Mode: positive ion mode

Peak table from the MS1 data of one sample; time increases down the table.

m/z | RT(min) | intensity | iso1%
684.564 | 15.80 | 5.8e1 | -
597.612 | 15.80 | 5.6e1 | -
495.452 | 15.80 | 1.4e2 | -
452.396 | 15.80 | 1.3e2 | -
670.575 | 15.80 | 1.1e2 | -
396.331 | 15.80 | 1.1e2 | -
351.266 | 15.80 | 7.8e1 | -
577.387 | 15.80 | 4.9e1 | -
389.275 | 15.80 | 4.8e1 | -
512.398 | 15.81 | 1.2e2 | -
516.436 | 15.81 | 1.1e2 | -
605.563 | 15.81 | 1.0e2 | -
439.383 | 15.81 | 9.1e1 | -
457.340 | 15.81 | 8.3e1 | -
469.444 | 15.81 | 7.9e1 | -
554.436 | 15.81 | 7.8e1 | -
460.371 | 15.81 | 6.7e1 | -
674.637 | 15.81 | 6.3e1 | -
354.283 | 15.81 | 6.1e1 | -
486.380 | 15.81 | 5.8e1 | -
688.664 | 15.81 | 5.8e1 | -
542.427 | 15.82 | 1.3e2 | -
422.361 | 15.82 | 8.8e1 | -
313.235 | 15.82 | 5.6e1 | -
547.479 | 15.83 | 1.6e2 | -
545.464 | 15.83 | 1.5e2 | -
558.485 | 15.83 | 1.4e2 | -
597.496 | 15.83 | 1.1e2 | -
692.610 | 15.83 | 1.1e2 | -
626.535 | 15.83 | 9.7e1 | -
502.419 | 15.83 | 9.0e1 | -
377.290 | 15.83 | 8.9e1 | -
660.632 | 15.83 | 8.4e1 | -
408.344 | 15.83 | 7.3e1 | -
698.593 | 15.83 | 7.3e1 | -
514.415 | 15.83 | 5.6e1 | -
383.332 | 15.83 | 4.5e1 | -
245.879 | 15.83 | 4.5e1 | -
602.542 | 15.84 | 1.5e2 | -
466.413 | 15.84 | 1.5e2 | -
603.531 | 15.84 | 1.3e2 | -
582.576 | 15.84 | 1.1e2 | -
363.269 | 15.84 | 9.3e1 | -
397.337 | 15.84 | 8.8e1 | -
456.441 | 15.84 | 8.3e1 | -
458.460 | 15.84 | 4.9e1 | -
678.243 | 15.84 | 4.3e1 | -
398.210 | 15.84 | 3.1e1 | -
573.476 | 15.85 | 1.6e2 | -
556.453 | 15.85 | 1.6e2 | -
518.453 | 15.85 | 1.6e2 | -
525.505 | 15.85 | 1.5e2 | -
584.491 | 15.85 | 1.3e2 | -
702.535 | 15.85 | 1.1e2 | -
483.455 | 15.85 | 1.1e2 | -
397.217 | 15.85 | 9.7e1 | -
682.597 | 15.85 | 6.6e1 | -
669.563 | 15.85 | 6.4e1 | -
341.283 | 15.85 | 6.2e1 | -
371.273 | 15.85 | 6.0e1 | -
625.631 | 15.85 | 5.7e1 | -
528.545 | 15.85 | 5.1e1 | -
102.507 | 15.85 | 3.2e1 | -
373.248 | 15.85 | 3.2e1 | -
577.532 | 15.86 | 1.4e2 | -
504.434 | 15.86 | 1.3e2 | -
712.600 | 15.86 | 7.4e1 | -
429.315 | 15.86 | 7.0e1 | -
500.391 | 15.86 | 6.4e1 | -
834.603 | 15.86 | 3.9e1 | -
447.357 | 15.86 | 1.6e2 | -
615.497 | 15.86 | 1.6e2 | -
473.368 | 15.86 | 1.2e2 | -
396.327 | 15.86 | 1.2e2 | -
579.556 | 15.86 | 1.2e2 | -
640.570 | 15.86 | 8.9e1 | -
687.547 | 15.86 | 6.0e1 | -
663.466 | 15.86 | 5.6e1 | -
686.180 | 15.86 | 4.0e1 | -
761.586 | 15.86 | 3.8e1 | -
608.593 | 15.87 | 1.6e2 | -
487.384 | 15.87 | 1.4e2 | -
599.500 | 15.87 | 1.4e2 | -
622.605 | 15.87 | 1.3e2 | -
634.620 | 15.87 | 1.1e2 | 63
646.612 | 15.87 | 1.0e2 | -
648.625 | 15.87 | 9.9e1 | -
655.550 | 15.87 | 8.7e1 | -
568.456 | 15.87 | 8.4e1 | -
412.372 | 15.87 | 7.6e1 | -
410.921 | 15.87 | 6.9e1 | -
500.513 | 15.87 | 5.0e1 | -
663.649 | 15.87 | 4.7e1 | -
217.102 | 15.87 | 4.5e1 | -
145.957 | 15.87 | 4.5e1 | -
539.523 | 15.88 | 1.6e2 | -
408.922 | 15.88 | 1.4e2 | -
530.444 | 15.88 | 1.3e2 | -
543.434 | 15.88 | 1.3e2 | -
453.399 | 15.88 | 1.2e2 | -
569.467 | 15.88 | 1.0e2 | -
728.623 | 15.88 | 6.0e1 | -
790.594 | 15.88 | 5.9e1 | -
435.355 | 15.89 | 1.6e2 | -
575.517 | 15.89 | 1.4e2 | -
612.521 | 15.89 | 1.3e2 | -
610.605 | 15.89 | 1.2e2 | -
469.345 | 15.89 | 8.5e1 | -
393.310 | 15.89 | 7.5e1 | -
716.567 | 15.89 | 6.5e1 | -
444.340 | 15.89 | 6.2e1 | -
472.375 | 15.89 | 5.2e1 | -
570.597 | 15.89 | 3.7e1 | -
466.420 | 15.90 | 1.3e2 | -
591.544 | 15.90 | 1.2e2 | -
441.345 | 15.90 | 1.1e2 | -
406.926 | 15.90 | 1.1e2 | -
640.549 | 15.90 | 8.8e1 | -
431.325 | 15.90 | 8.0e1 | -
500.399 | 15.90 | 7.5e1 | -
593.468 | 15.90 | 7.1e1 | -
595.591 | 15.90 | 6.8e1 | -
683.553 | 15.90 | 6.4e1 | -
394.335 | 15.90 | 6.0e1 | -
426.387 | 15.90 | 5.9e1 | -
499.493 | 15.90 | 5.8e1 | -
688.517 | 15.90 | 5.7e1 | -
381.324 | 15.90 | 5.2e1 | -
413.373 | 15.90 | 5.0e1 | -
482.816 | 15.90 | 4.3e1 | -
481.327 | 15.90 | 4.2e1 | -
433.343 | 15.91 | 1.5e2 | -
589.533 | 15.91 | 1.3e2 | -
622.614 | 15.91 | 1.1e2 | -
671.563 | 15.91 | 9.5e1 | -
525.399 | 15.91 | 9.0e1 | -
703.548 | 15.91 | 8.0e1 | -
434.356 | 15.91 | 7.6e1 | -
420.341 | 15.91 | 6.1e1 | -
441.416 | 15.91 | 5.5e1 | -
142.993 | 15.91 | 4.0e1 | -
472.486 | 15.91 | 3.3e1 | -
423.349 | 15.91 | 1.6e2 | -
606.587 | 15.91 | 1.6e2 | -
542.442 | 15.91 | 1.5e2 | -
421.344 | 15.91 | 1.5e2 | -
587.500 | 15.91 | 1.3e2 | -
396.331 | 15.91 | 1.1e2 | -
425.367 | 15.91 | 1.1e2 | -
553.438 | 15.91 | 8.6e1 | -
596.607 | 15.91 | 8.5e1 | -
664.653 | 15.91 | 7.9e1 | -
341.279 | 15.91 | 7.2e1 | -
486.386 | 15.91 | 6.3e1 | -
678.678 | 15.91 | 5.7e1 | -
291.248 | 15.91 | 5.7e1 | -
405.321 | 15.91 | 5.3e1 | -
284.905 | 15.91 | 5.3e1 | -
112.085 | 15.91 | 3.1e1 | -
505.440 | 15.92 | 1.5e2 | -
436.370 | 15.92 | 1.1e2 | -
516.428 | 15.92 | 1.0e2 | -
582.583 | 15.92 | 9.6e1 | -
541.433 | 15.92 | 8.8e1 | -
488.404 | 15.92 | 7.4e1 | -
455.423 | 15.92 | 7.2e1 | -
556.574 | 15.92 | 5.9e1 | -
658.510 | 15.93 | 1.5e2 | 66
585.488 | 15.93 | 1.3e2 | -
483.450 | 15.93 | 1.2e2 | -
593.571 | 15.93 | 9.4e1 | -
627.520 | 15.93 | 8.1e1 | -
697.577 | 15.93 | 6.2e1 | -
486.498 | 15.93 | 5.3e1 | -
740.637 | 15.93 | 4.8e1 | -
584.605 | 15.93 | 3.6e1 | -
498.397 | 15.94 | 1.3e2 | -
662.637 | 15.94 | 9.9e1 | -
581.570 | 15.94 | 9.4e1 | -
628.559 | 15.94 | 9.0e1 | -
365.284 | 15.94 | 8.9e1 | -
567.461 | 15.94 | 7.9e1 | -
474.377 | 15.94 | 7.2e1 | -
513.507 | 15.94 | 6.9e1 | -
653.543 | 15.94 | 5.9e1 | -
465.402 | 15.95 | 1.6e2 | -
618.578 | 15.95 | 1.5e2 | 60
461.371 | 15.95 | 1.3e2 | -
513.413 | 15.95 | 1.3e2 | -
443.334 | 15.95 | 1.2e2 | -
583.480 | 15.95 | 1.0e2 | -
353.281 | 15.95 | 9.1e1 | -
471.355 | 15.95 | 8.6e1 | -
397.341 | 15.95 | 7.6e1 | -
527.527 | 15.95 | 7.4e1 | -
751.529 | 15.95 | 6.3e1 | -
223.985 | 15.95 | 5.5e1 | -
506.452 | 15.96 | 1.6e2 | -
557.458 | 15.96 | 1.5e2 | -
518.451 | 15.96 | 1.5e2 | -
